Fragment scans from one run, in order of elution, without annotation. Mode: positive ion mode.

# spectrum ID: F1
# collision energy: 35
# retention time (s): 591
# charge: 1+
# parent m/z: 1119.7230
	1098.7377=100
	924.5096=11
	723.4896=4
//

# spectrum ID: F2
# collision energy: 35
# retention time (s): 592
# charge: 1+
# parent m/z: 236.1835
	86.1205=100
//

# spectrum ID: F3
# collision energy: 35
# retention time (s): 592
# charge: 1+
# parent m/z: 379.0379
	310.9394=100
	310.0532=43
//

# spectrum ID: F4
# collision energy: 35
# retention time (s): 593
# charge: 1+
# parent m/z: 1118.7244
	1100.5767=100
	681.3558=71
	767.6628=45
	876.7131=45
//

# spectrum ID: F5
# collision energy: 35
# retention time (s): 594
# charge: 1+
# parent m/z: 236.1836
	180.0890=100
	194.9502=51
	159.0774=45
	175.9886=29
	218.0197=26
	218.9811=23
	191.8902=21
	178.8998=19
	193.9407=16
	172.0264=13
//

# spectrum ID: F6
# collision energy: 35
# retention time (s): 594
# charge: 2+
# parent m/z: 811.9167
	737.0101=100
	680.2190=31
	680.9860=23
	788.6020=20
	1165.6007=14
	666.6375=13
	737.9542=9
	722.6941=8
	793.7453=8
	1166.5853=7
//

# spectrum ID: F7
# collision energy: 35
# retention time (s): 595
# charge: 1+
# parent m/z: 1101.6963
	665.2064=100
	647.3232=30
	1083.5442=29
	485.2533=21
	1043.5391=18
	891.4449=9
	892.3723=9
	486.2662=9
	339.2094=7
	607.3942=7
//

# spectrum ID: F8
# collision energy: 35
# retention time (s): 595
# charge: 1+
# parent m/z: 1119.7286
	762.5313=100
//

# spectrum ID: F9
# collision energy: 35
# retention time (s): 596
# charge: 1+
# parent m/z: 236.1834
	86.1188=100
	87.1436=56
//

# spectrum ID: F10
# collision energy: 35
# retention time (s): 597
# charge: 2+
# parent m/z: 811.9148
	736.7449=100
	737.4728=89
	680.6426=57
	788.6933=34
	723.0620=24
	1165.5396=23
	679.9691=19
	1166.5291=16
	666.3044=14
	793.7189=12
//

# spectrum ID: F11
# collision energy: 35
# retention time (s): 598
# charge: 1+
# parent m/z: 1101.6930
	665.2360=100
	647.3928=29
	1083.6309=26
	1043.3971=19
	485.3318=13
	607.2218=11
	486.3557=6
	892.2583=6
	970.3773=6
	988.4230=5
//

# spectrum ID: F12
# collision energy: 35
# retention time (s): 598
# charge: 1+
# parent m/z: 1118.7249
	1100.6616=100
	680.7604=93
	1086.5858=20
//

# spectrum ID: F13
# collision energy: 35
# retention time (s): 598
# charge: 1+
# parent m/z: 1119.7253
	909.3400=100
	809.7247=83
//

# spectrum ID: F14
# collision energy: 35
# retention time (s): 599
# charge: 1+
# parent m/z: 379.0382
	310.9962=100
	310.0156=30
//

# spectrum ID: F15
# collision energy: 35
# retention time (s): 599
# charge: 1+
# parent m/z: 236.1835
	166.1696=100
	218.1963=89
	180.0737=71
	179.1660=63
	219.0921=45
	159.1943=39
	208.0150=24
	162.1243=21
	227.7807=20
	190.2333=20
//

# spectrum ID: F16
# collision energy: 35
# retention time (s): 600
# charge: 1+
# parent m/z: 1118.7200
	616.3819=100
//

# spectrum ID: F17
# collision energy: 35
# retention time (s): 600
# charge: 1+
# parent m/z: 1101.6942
	665.2390=100
	647.2862=29
	1083.5471=27
	1043.5430=19
	485.3146=19
	607.2882=9
	486.2492=7
	892.3217=6
	891.3535=6
	339.1840=6
//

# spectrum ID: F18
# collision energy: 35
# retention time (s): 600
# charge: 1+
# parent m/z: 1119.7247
	1091.5042=100
	730.4890=68
	877.9299=60
	493.5173=28
	1092.8319=18
//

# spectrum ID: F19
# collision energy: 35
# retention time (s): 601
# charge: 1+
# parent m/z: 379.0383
	310.9492=100
	310.0440=40
//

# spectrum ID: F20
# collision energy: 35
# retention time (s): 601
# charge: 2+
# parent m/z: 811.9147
	737.4496=100
	736.7030=66
	680.9850=42
	680.2593=35
	788.7679=30
	1165.6031=17
	1166.5250=16
	723.5827=13
	666.1589=11
	666.9791=10
//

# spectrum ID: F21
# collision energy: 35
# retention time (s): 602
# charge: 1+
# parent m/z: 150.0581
	133.0455=100
	104.1555=29
//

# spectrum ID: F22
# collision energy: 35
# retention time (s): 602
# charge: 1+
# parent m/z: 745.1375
	308.0879=100
	664.8375=85
	664.1232=9
	622.0029=5
	603.9494=4
	605.0068=3
	250.9718=3
	348.0905=2
//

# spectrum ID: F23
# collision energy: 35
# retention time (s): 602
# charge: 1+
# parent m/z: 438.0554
	393.9238=100
	362.9816=86
	420.3031=64
	167.1168=64
	363.8597=43
	162.0479=42
	358.1714=38
	169.1595=37
	402.1666=34
	247.1096=30
//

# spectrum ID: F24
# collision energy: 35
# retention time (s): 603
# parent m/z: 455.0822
	334.0752=100
	245.2222=15
	326.0347=14
	275.2184=7
	357.9740=6
	435.9081=5
	379.9209=5
	304.0000=4
	319.2253=4
	391.1076=3
//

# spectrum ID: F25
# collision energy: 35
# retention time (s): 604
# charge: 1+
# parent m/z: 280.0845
	244.1157=100
	262.1495=78
	248.9832=67
	264.9905=40
	245.2465=32
	205.9652=31
	263.2021=26
	165.1557=20
	128.1724=17
	100.1243=16
//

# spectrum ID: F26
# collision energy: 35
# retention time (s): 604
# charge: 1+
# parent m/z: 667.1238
	487.1181=100
	608.3582=62
	648.0408=61
	648.7795=56
	649.4607=38
	527.0662=33
	638.5815=24
	657.9307=23
	340.3400=21
	542.0362=20
//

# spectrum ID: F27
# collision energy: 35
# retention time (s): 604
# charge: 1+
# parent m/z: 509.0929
	316.8651=100
	403.2000=99
	481.3828=94
	428.1788=90
	437.1435=71
	428.9255=68
	472.9826=67
	480.7156=45
	218.0679=43
	357.1362=42
//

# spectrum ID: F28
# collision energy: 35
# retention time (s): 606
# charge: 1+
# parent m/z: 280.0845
	118.0809=100
	249.1304=11
	244.1118=8
	262.1607=6
	206.0198=5
	245.1328=3
//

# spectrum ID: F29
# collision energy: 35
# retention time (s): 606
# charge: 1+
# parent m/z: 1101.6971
	665.2289=100
	1083.6958=27
	647.3359=25
	1043.4303=21
	485.2878=18
	607.3107=12
	486.1807=10
	892.2435=7
	339.2089=6
	970.4019=5
//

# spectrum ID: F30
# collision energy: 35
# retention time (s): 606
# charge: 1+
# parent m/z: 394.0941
	350.0915=100
	375.9400=61
	348.0112=52
	202.0296=49
	312.0829=35
	329.7967=27
	303.8759=21
	335.0277=15
	286.0176=15
	376.6855=14
//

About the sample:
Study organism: Brassica oleracea var. capitata
Acquired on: LTQ-FT (Thermo Fisher Scientific)
Run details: organism: Brassica oleracea var. capitata; cultivar: Satsuki Jouou; tissue: leaf
Study: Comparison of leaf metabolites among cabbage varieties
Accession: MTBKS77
